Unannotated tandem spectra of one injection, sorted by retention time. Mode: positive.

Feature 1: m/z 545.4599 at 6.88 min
MAIN PEAKS, >10%	543.369 151.111 542.363 193.120 542.375 543.324 247.134 160.986 309.379 347.161

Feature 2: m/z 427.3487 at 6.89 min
MAIN PEAKS, >10%	425.287
OTHER PEAKS, <10%	147.111 190.166 92.061 300.199 223.154 301.142 107.083 192.118 192.221

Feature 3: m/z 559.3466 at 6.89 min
MAIN PEAKS, >10%	557.373 261.148 439.344 319.222 556.382 149.096 142.939 237.105 471.235 80.922

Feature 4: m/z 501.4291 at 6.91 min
MAIN PEAKS, >10%	499.368 227.122 498.364 245.132 468.346 237.098 363.233 133.085 145.099 193.131

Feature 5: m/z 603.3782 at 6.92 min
MAIN PEAKS, >10%	600.452 601.400 523.358 317.174 484.374 121.106 393.295 483.361 185.140 447.292

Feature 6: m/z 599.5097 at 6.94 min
MAIN PEAKS, >10%	597.422 596.414 317.178 279.080 223.133 499.369 209.117 597.364 183.114 133.101

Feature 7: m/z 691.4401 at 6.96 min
MAIN PEAKS, >10%	571.415 689.453 239.086 393.226 687.449 142.936 688.458 334.205 521.379 265.119

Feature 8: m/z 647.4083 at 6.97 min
MAIN PEAKS, >10%	645.430 527.392 528.391 159.122 335.179 644.464 243.125 195.062 165.086 307.148

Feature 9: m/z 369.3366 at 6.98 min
MAIN PEAKS, >10%	131.081 166.028 96.094 93.070 129.065 159.134 303.260 145.092 293.206 138.978

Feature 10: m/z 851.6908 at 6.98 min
MAIN PEAKS, >10%	849.547 848.552 849.531 465.308 609.371 377.210 443.320 487.305 133.062 184.072

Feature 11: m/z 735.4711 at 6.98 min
MAIN PEAKS, >10%	615.444 733.480 735.472 732.481 616.450 211.098 209.132 310.134 283.111 93.069

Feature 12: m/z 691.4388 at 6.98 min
MAIN PEAKS, >10%	571.416 691.445 689.458 688.458 572.417 142.943 347.260 225.137 239.089 496.824

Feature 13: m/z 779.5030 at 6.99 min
MAIN PEAKS, >10%	777.509 779.515 659.473 184.074 660.471 776.463 319.152 109.097 485.296 423.320

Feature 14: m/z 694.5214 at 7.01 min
MAIN PEAKS, >10%	691.367 691.465 692.377 692.474 401.237 107.087 337.231 377.299 402.236 399.225

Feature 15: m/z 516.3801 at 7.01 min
MAIN PEAKS, >10%	516.373 514.357 513.357 496.332 321.250 183.101 497.371 478.291 415.283 455.310

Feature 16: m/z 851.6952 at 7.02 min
MAIN PEAKS, >10%	849.557 283.023 848.556 847.482 847.549 519.312 589.477 680.475 384.190 343.206

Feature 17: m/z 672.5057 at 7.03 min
MAIN PEAKS, >10%	669.445 670.439 347.253 361.234 245.139 348.252 373.235 401.230 485.312 185.119

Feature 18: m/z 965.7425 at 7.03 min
MAIN PEAKS, >10%	963.610 962.639 493.319 495.331 497.345 245.111 125.095 423.296 517.350 507.358

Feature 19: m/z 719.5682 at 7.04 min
MAIN PEAKS, >10%	717.472 184.072 418.236 463.254 121.101 177.123 107.085 147.111 405.306 633.433

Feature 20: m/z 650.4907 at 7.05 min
MAIN PEAKS, >10%	647.442 283.260 648.448 648.459 281.138 249.115 223.128 419.249 648.120 375.228

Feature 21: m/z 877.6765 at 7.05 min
MAIN PEAKS, >10%	875.555 875.595 211.092 461.322 261.190 205.080 259.167 519.354 577.363 875.702

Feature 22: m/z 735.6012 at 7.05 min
MAIN PEAKS, >10%	733.486 731.472 262.204 577.390 489.314 402.233 667.443 409.323 726.292 731.512

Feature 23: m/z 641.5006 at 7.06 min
MAIN PEAKS, >10%	639.432 345.199 638.453 335.231 455.363 638.401 623.444 145.104 313.219 571.387

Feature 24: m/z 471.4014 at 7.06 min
MAIN PEAKS, >10%	283.197 347.253 128.066 171.135 432.919 105.070 203.094 109.099 251.172 327.283

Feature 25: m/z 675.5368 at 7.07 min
MAIN PEAKS, >10%	673.462 672.443 419.224 335.182 641.934 615.409 133.100 121.103 375.200 335.228

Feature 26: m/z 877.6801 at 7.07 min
MAIN PEAKS, >10%	875.568 416.292 335.212 691.472 184.066 267.120 441.279 267.155 479.325 471.367

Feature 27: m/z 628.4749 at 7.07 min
MAIN PEAKS, >10%	626.404 625.437 626.469 317.169 439.355 348.251 563.368 425.334 612.334 625.401

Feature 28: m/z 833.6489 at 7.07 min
MAIN PEAKS, >10%	831.537 184.072 829.504 589.311 830.590 517.324 313.211 171.117 831.581 310.286

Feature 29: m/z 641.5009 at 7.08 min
MAIN PEAKS, >10%	639.437 606.391 606.900 607.383 345.206 638.449 331.158 233.222 193.084 455.386

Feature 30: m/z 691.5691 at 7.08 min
MAIN PEAKS, >10%	688.464 689.469 365.133 249.105 133.101 231.132 563.379 629.402 375.243 648.448

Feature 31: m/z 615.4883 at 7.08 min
MAIN PEAKS, >10%	317.172 613.404 318.175 320.195 319.187 191.105
OTHER PEAKS, <10%	247.088 315.156 612.383 175.143

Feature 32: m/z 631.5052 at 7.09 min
MAIN PEAKS, >10%	629.401 375.196 628.409 628.907 233.113 317.170 261.138 315.161 319.223 447.293

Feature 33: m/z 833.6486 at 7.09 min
MAIN PEAKS, >10%	831.575 509.334 184.071 830.512 249.123 109.101 331.183 830.530 635.372 830.596

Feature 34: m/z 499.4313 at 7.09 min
MAIN PEAKS, >10%	175.149 189.164 497.352 191.180 119.085 217.194 190.164 135.113 379.335 203.182

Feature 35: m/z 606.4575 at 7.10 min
MAIN PEAKS, >10%	603.435 604.445 604.400 603.381 317.173 283.271 307.191 135.120 202.129 267.119

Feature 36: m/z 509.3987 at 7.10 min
MAIN PEAKS, >10%	313.273 197.078 507.346 321.241 314.278 507.419 381.275 268.178 163.074 195.064

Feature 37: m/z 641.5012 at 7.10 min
MAIN PEAKS, >10%	639.456 606.405 638.426 453.330 347.254 607.380 317.168 429.259 211.152 331.229

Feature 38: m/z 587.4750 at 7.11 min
MAIN PEAKS, >10%	584.385 584.884 585.393 261.147 291.184 331.176 195.095 317.166 265.144 421.244

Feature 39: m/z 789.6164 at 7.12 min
MAIN PEAKS, >10%	787.516 786.046 184.074 786.552 125.005 787.032 121.102 345.205 465.315 601.405

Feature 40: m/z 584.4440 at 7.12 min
MAIN PEAKS, >10%	581.400 261.146 567.401 582.383 283.262 153.087 355.263 317.179 582.609 347.256

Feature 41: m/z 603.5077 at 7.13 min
MAIN PEAKS, >10%	601.402 318.188 535.353 256.134 349.165 431.248 305.170 543.350 302.173 544.407

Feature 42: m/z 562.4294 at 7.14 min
MAIN PEAKS, >10%	559.416 560.419
OTHER PEAKS, <10%	261.146 233.121 262.150 560.928 347.258 264.165 524.416 253.100

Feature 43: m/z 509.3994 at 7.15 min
MAIN PEAKS, >10%	507.352 197.075 455.320 105.073 203.145 120.099 208.135 145.102 227.128 260.933

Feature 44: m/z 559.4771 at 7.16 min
MAIN PEAKS, >10%	261.159 557.428 207.150 301.228 349.302 556.434 162.846 233.135 109.108 294.240

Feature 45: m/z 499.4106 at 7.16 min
MAIN PEAKS, >10%	497.384 381.297 457.353 93.073 195.113 249.159 177.100 203.121 466.361 321.277

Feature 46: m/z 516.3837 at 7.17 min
MAIN PEAKS, >10%	175.123 513.381 220.152 202.138 248.146 266.151 344.207 514.395 257.264 147.090

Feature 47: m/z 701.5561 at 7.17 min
MAIN PEAKS, >10%	699.524 401.252 419.261 403.269 698.513 387.292 387.238 361.267 402.255 233.092

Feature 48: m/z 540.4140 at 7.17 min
MAIN PEAKS, >10%	537.411 538.424 467.355 537.423 121.107 538.377 172.183 298.306 253.241 227.135

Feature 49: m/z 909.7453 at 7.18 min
MAIN PEAKS, >10%	907.669 481.393 906.663 907.612 905.659 165.100 128.070 507.407 267.195 675.487

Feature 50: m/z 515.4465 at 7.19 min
MAIN PEAKS, >10%	513.395 257.265 248.151 456.338 321.261 258.262 242.184 313.241 88.985 488.839

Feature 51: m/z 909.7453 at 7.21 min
MAIN PEAKS, >10%	293.213 907.581 287.129 906.584 276.091 447.289 595.350 905.617 505.337 906.516

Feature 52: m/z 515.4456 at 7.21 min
MAIN PEAKS, >10%	513.358 321.238 397.285 187.045 498.364 361.238 287.186 273.184 109.102 201.169

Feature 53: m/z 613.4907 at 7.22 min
MAIN PEAKS, >10%	317.174 611.392 318.175 611.454 267.167 161.125 319.224 610.457
OTHER PEAKS, <10%	195.129 242.150

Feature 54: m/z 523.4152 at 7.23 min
MAIN PEAKS, >10%	521.344 211.094 313.275 257.245 267.114 209.077 314.271 133.101 212.097 265.108

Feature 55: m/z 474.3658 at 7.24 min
MAIN PEAKS, >10%	471.364 472.368 307.095 381.268 471.302 110.102 363.168 244.190 307.118 319.121

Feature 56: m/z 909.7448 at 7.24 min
MAIN PEAKS, >10%	523.355 907.606 507.356 483.385 383.309 905.565 251.128 267.152 905.602 565.359

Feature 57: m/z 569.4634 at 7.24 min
MAIN PEAKS, >10%	567.367 105.072 167.103 149.098 145.097 161.135 249.148 195.101 141.893 253.034

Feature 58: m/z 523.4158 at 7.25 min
MAIN PEAKS, >10%	521.346 211.093 313.273 267.124 265.102 109.101 209.078 141.141 314.273 107.086

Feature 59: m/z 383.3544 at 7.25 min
MAIN PEAKS, >10%	105.070 159.122 216.202 270.315 107.098 373.669 172.127 301.286 294.149 109.105

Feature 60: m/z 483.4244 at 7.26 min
MAIN PEAKS, >10%	481.354 189.092 361.280 203.102
OTHER PEAKS, <10%	189.122 123.044 117.071 263.248 240.247 239.157

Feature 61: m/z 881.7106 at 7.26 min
MAIN PEAKS, >10%	879.557 878.590 879.594 484.378 877.600 146.108 145.108 465.309 175.154 585.444

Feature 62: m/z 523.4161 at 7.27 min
MAIN PEAKS, >10%	521.345 211.095 209.079 267.120 313.273 314.280 268.124
OTHER PEAKS, <10%	91.055 107.085 137.137

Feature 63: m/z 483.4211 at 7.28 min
MAIN PEAKS, >10%	481.352 171.100 227.126 125.096 480.353 153.089 105.068 276.179 203.176 264.708

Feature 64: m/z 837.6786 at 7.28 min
MAIN PEAKS, >10%	835.544 423.313 523.357 209.117 521.350 337.104 834.545 579.460 339.288 184.069

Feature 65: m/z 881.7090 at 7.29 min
MAIN PEAKS, >10%	523.363 879.590 289.150 455.290 878.572 878.560 585.355 879.535 419.243 465.317

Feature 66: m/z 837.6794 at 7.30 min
MAIN PEAKS, >10%	835.573 184.072 835.532 523.358 834.567 217.118 335.182 211.099 528.330 429.256

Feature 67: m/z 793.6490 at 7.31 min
MAIN PEAKS, >10%	791.538 184.072 789.533 437.315 635.441 249.141 493.301 485.274 438.316 491.272

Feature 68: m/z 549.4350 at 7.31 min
MAIN PEAKS, >10%	547.352 211.097 304.145 339.285 493.354 111.083 349.264 546.337 151.047 473.363

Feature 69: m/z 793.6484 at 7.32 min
MAIN PEAKS, >10%	791.523 789.536 147.080 279.122 531.310 790.535 184.072 373.229 393.215 791.666

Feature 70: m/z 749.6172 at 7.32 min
MAIN PEAKS, >10%	747.498 747.536 184.073 745.478 281.172 465.286 732.521 745.497 276.245 277.063

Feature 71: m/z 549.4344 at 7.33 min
MAIN PEAKS, >10%	547.361 211.094 209.080 268.130 339.290 171.174 191.110 179.166 165.102 245.111

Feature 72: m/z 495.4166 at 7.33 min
MAIN PEAKS, >10%	381.278 382.281 423.289 465.332 331.234 135.080 109.099 439.322 493.333 291.146

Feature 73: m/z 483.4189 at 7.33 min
MAIN PEAKS, >10%	481.361 397.302 332.194 307.148 313.281 197.150 193.122 74.956 153.134 161.097

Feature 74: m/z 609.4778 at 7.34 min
MAIN PEAKS, >10%	607.432 606.418 315.164 133.099 315.224 295.156 379.259 269.094 515.359 187.153

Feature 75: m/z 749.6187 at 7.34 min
MAIN PEAKS, >10%	747.487 747.522 386.245 518.351 745.512 631.437 335.206 262.257 746.498 746.509

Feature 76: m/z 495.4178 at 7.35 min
MAIN PEAKS, >10%	381.277 379.261 217.144 493.357 382.284 149.096 239.127 313.278 423.290 439.312

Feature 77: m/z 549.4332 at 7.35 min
MAIN PEAKS, >10%	547.356 131.086 211.095 249.111 365.325 257.157 254.067 109.066 547.265 463.363

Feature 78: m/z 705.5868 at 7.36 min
MAIN PEAKS, >10%	703.479 449.333 375.253 405.242 571.355 403.228 702.420 447.261 461.269 423.257

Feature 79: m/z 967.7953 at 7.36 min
MAIN PEAKS, >10%	495.371 449.331 497.367 965.633 496.373 549.377 505.346 427.302 964.586 549.414

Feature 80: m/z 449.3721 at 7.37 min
MAIN PEAKS, >10%	199.146 179.108 108.090 145.095 190.232 109.062 155.032 265.246 168.993 233.196

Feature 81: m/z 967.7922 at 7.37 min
MAIN PEAKS, >10%	449.327 965.649 964.650 495.368 455.358 181.088 963.657 505.347 157.099 500.386

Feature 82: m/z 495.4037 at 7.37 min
MAIN PEAKS, >10%	493.346 381.273 382.279 191.101 441.351 403.694 439.325 382.458 157.087 223.223

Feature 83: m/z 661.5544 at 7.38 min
MAIN PEAKS, >10%	659.449 351.227 131.087 658.430 209.085 363.211 318.174 154.132 333.172 179.068

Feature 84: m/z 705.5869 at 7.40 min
MAIN PEAKS, >10%	703.447 703.492 702.491 549.368 239.092 447.276 318.167 105.072 277.149 212.119

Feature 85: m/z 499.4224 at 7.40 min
MAIN PEAKS, >10%	497.355 496.344 261.162 496.846 221.120 217.143 381.273 277.179 465.329 441.349

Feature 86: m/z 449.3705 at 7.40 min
MAIN PEAKS, >10%	447.337 126.984 263.152 213.160 397.371 163.964 238.159 182.107 367.350 119.086

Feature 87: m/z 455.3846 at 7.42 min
MAIN PEAKS, >10%	145.107 452.267 109.105 148.059 191.180 117.073 328.306 119.056 201.900 229.114

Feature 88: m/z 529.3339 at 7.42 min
MAIN PEAKS, >10%	142.939 527.385 409.330 449.318 529.333 410.324 301.145 189.167 331.181 495.864

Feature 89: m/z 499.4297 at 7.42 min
MAIN PEAKS, >10%	247.139 193.127 261.151 293.176 497.359 382.282 236.132 47.006 313.295 97.100

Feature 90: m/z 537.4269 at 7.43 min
MAIN PEAKS, >10%	535.360 225.108 534.400 209.079 399.252 179.111 450.666 193.117 205.129 510.346

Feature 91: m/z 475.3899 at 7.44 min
MAIN PEAKS, >10%	223.129 163.153 429.352 109.103 132.103 105.074 110.073 324.261 235.082 222.950

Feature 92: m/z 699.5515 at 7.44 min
MAIN PEAKS, >10%	401.231 696.489 697.473 361.200 215.180 403.243 415.275 273.194 621.884 402.231

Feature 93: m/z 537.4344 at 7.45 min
MAIN PEAKS, >10%	535.360 534.381 328.290 121.106 132.105 245.064 102.027 105.072 279.157 519.379

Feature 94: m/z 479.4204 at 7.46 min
MAIN PEAKS, >10%	223.132 477.353 123.075 476.342 224.129 131.093 156.947 179.071 226.108 119.086

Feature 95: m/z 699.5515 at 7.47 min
MAIN PEAKS, >10%	697.475 401.230 696.492 605.417 629.405 419.236 402.240 227.126 696.448 226.114

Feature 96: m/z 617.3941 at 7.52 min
MAIN PEAKS, >10%	615.429 317.171 497.378 335.189 142.938 265.101 614.414 601.405 318.178 449.323

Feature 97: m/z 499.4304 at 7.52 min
MAIN PEAKS, >10%	497.372 193.119 259.166 399.279 293.175 460.319 496.407 175.154 311.228 149.096

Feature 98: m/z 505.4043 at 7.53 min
MAIN PEAKS, >10%	223.128 209.115 251.119 503.334 169.125 206.129 101.109 469.275 121.032 370.745

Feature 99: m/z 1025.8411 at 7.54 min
MAIN PEAKS, >10%	561.383 589.398 1023.667 387.240 563.377 617.328 555.398 699.332 537.382 494.345

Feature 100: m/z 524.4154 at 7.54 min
MAIN PEAKS, >10%	522.384 521.381 142.940 335.267 95.089 389.318 125.061 161.946 279.168 179.025

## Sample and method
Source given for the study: LapTop
Instrument: maXis
Study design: 47 runs from 96-well plate positions, measured on a maXis instrument.
Data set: LapTop v2
MassIVE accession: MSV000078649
